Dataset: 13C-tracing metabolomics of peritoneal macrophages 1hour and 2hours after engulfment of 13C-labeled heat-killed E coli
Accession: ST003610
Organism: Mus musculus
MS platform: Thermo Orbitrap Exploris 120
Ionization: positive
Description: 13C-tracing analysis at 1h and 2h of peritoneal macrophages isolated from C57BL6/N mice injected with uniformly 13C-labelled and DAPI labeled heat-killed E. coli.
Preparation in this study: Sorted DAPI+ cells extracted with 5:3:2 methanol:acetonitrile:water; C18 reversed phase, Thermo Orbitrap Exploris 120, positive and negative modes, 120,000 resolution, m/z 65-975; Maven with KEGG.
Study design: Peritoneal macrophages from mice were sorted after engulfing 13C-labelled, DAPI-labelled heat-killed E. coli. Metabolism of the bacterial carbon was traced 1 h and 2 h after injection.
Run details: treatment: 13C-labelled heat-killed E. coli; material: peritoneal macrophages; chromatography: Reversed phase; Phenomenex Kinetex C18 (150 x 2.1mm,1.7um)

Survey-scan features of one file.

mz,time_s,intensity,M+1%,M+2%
103.073,34,1.2e5,-,-
79.520,34,8.1e4,-,-
96.553,34,6.1e4,-,-
138.108,34,5.7e4,-,-
244.129,34,5.5e4,-,-
81.014,34,5.4e4,-,-
116.070,34,5.4e4,-,-
184.108,34,5.4e4,-,-
114.972,34,5.1e4,-,-
253.011,34,5.0e4,-,-
129.576,34,6.1e5,-,-
218.150,34,5.7e5,11,-
109.579,34,5.3e5,-,-
234.145,34,4.4e5,13,-
262.151,34,3.4e5,-,-
124.584,34,3.4e5,-,-
115.579,34,2.9e5,-,-
248.160,34,2.9e5,10,-
258.145,34,2.6e5,-,-
138.089,34,2.1e5,-,-
275.171,34,2.0e5,-,-
261.156,34,1.3e5,-,-
138.581,34,1.2e5,-,-
108.571,34,1.1e5,-,-
149.953,34,1.1e5,-,-
129.102,34,9.8e4,-,-
100.033,34,7.6e4,-,-
155.003,34,7.5e4,-,-
131.082,34,7.3e4,-,-
185.983,34,6.5e4,-,-
151.950,34,6.2e4,-,-
118.078,34,5.8e4,-,-
271.917,34,4.9e4,-,-
146.165,34,4.5e4,-,-
213.098,34,4.5e5,-,-
276.155,34,4.0e5,13,-
116.071,34,3.9e5,-,-
188.176,34,3.8e5,13,-
122.587,34,3.7e5,-,-
163.084,34,2.6e5,-,-
131.579,34,2.5e5,-,-
122.058,34,2.4e5,-,-
232.140,34,2.4e5,-,-
143.579,34,2.2e5,-,-
298.097,34,1.9e5,-,-
325.161,34,1.8e5,-,-
115.087,34,1.7e5,-,-
123.582,34,1.7e5,-,-
163.108,34,1.6e5,-,-
270.120,34,1.3e5,-,-
284.135,34,1.2e5,-,-
138.587,34,1.2e5,-,-
113.053,34,1.2e5,-,-
262.140,34,1.1e5,-,-
289.162,34,1.1e5,-,-
129.582,34,1.0e5,-,-
114.061,34,9.3e4,-,-
286.151,34,8.5e4,-,-
121.069,34,8.3e4,-,-
272.135,34,7.6e4,-,-
267.630,34,7.2e4,-,-
116.574,34,6.9e4,-,-
303.177,34,6.6e4,-,-
101.563,34,4.1e4,-,-
167.963,34,3.7e4,-,-
246.156,34,2.3e5,-,-
241.130,34,2.1e5,-,-
257.124,34,1.8e5,-,-
276.167,34,1.5e5,-,-
170.092,34,1.1e5,-,-
304.162,34,8.4e4,-,-
161.128,34,7.8e4,-,-
244.166,34,6.5e4,-,-
245.186,34,6.0e4,-,-
249.096,34,5.8e4,-,-
176.116,34,5.0e4,-,-
399.144,34,4.9e4,-,-
192.976,34,4.5e4,-,-
285.119,34,3.9e4,-,-
158.962,35,7.5e5,-,-
191.077,35,5.9e5,-,-
169.095,35,4.4e5,-,-
177.061,35,3.2e5,-,-
134.069,35,2.7e5,-,-
226.116,35,1.4e5,-,-
155.079,35,1.2e5,-,-
253.910,35,1.2e5,-,-
204.957,35,1.1e5,-,-
152.947,35,1.0e5,-,-
248.098,35,8.5e4,-,-
236.907,35,5.2e4,-,-
290.146,35,5.1e4,-,-
240.133,35,4.4e4,-,-
288.922,35,3.1e5,-,-
220.935,35,3.0e5,-,-
327.052,35,2.4e5,-,-
272.944,35,2.3e5,-,-
304.895,35,1.8e5,-,-
178.059,35,1.8e5,-,-
207.051,35,1.5e5,-,-
356.910,35,1.4e5,-,-
340.932,35,1.4e5,-,-
200.041,35,1.3e5,-,-
424.897,35,1.3e5,-,-
372.883,35,1.3e5,-,-
531.014,35,1.3e5,-,-
313.036,35,1.2e5,-,-
408.919,35,1.0e5,-,-
508.858,35,1.0e5,-,-
225.915,35,1.0e5,-,-
560.871,35,9.9e4,-,-
275.891,35,8.9e4,-,-
476.907,35,8.7e4,-,-
355.058,35,8.5e4,-,-
245.048,35,8.4e4,-,-
628.858,35,7.4e4,-,-
576.845,35,6.9e4,-,-
216.923,35,6.7e4,-,-
306.895,35,6.7e4,-,-
449.011,35,6.5e4,-,-
193.035,35,6.3e4,-,-
275.038,35,6.1e4,-,-
381.023,35,5.2e4,-,-
423.045,35,4.9e4,-,-
281.905,35,4.5e4,-,-
374.882,35,3.9e4,-,-
389.885,35,3.8e4,-,-
598.837,35,8.5e5,11,15
189.160,35,7.3e5,8,-
802.799,35,7.3e5,-,-
326.887,35,7.1e5,-,-
770.851,35,6.9e5,-,-
854.813,35,6.3e5,-,-
190.912,35,6.1e5,-,-
870.787,35,4.9e5,-,-
838.839,35,4.4e5,-,-
274.873,35,4.1e5,-,-
922.800,35,4.0e5,-,-
726.825,35,3.9e5,-,-
692.831,35,3.7e5,-,-
760.818,35,3.7e5,-,-
260.897,35,3.4e5,-,-
684.844,35,3.4e5,-,-
752.831,35,3.3e5,-,-
658.837,35,3.2e5,-,-
768.805,35,3.2e5,-,-
750.786,35,3.1e5,-,-
682.798,35,3.1e5,-,-
794.812,35,3.1e5,-,-
265.112,35,3.1e5,-,-
938.774,35,3.0e5,-,-
828.806,35,3.0e5,-,-
478.836,35,2.8e5,-,-
700.818,35,2.8e5,-,-
219.083,35,2.7e5,-,-
818.773,35,2.7e5,-,-
614.811,35,2.6e5,-,-
546.823,35,2.6e5,-,-
886.761,35,2.5e5,-,-
197.101,35,2.5e5,-,-
410.848,35,2.5e5,-,-
124.923,35,2.4e5,-,-
906.826,35,2.3e5,-,-
123.594,35,2.3e5,-,-
396.872,35,2.1e5,-,-
742.799,35,2.1e5,-,-
820.819,35,2.0e5,-,-
342.861,35,1.5e5,-,-
624.844,35,1.4e5,-,-
776.792,35,1.4e5,-,-
328.885,35,1.2e5,-,-
532.847,35,1.2e5,-,-
440.870,35,1.1e5,-,-
492.884,35,1.1e5,-,-
235.057,35,1.0e5,-,-
176.936,35,8.8e4,-,-
343.025,35,8.3e4,-,-
644.833,35,7.9e4,-,-
279.085,35,7.9e4,-,-
260.197,35,7.3e4,-,-
287.070,35,6.7e4,-,-
491.033,35,6.6e4,-,-
213.075,35,6.4e4,-,-
301.075,35,6.0e4,-,-
479.001,35,5.8e4,-,-
185.115,35,5.7e4,-,-
712.820,35,5.7e4,-,-
349.892,35,5.6e4,-,-
136.590,35,4.6e4,-,-
456.844,35,4.6e4,-,-
524.832,35,4.6e4,-,-
277.910,35,4.0e4,-,-
442.870,35,3.7e4,-,-
202.078,36,8.6e5,-,-
156.042,36,2.6e5,-,-
144.063,36,2.6e5,-,-
425.215,36,1.6e5,-,-
441.189,36,1.5e5,-,-
365.194,36,8.6e4,-,-
140.068,36,8.4e4,-,-
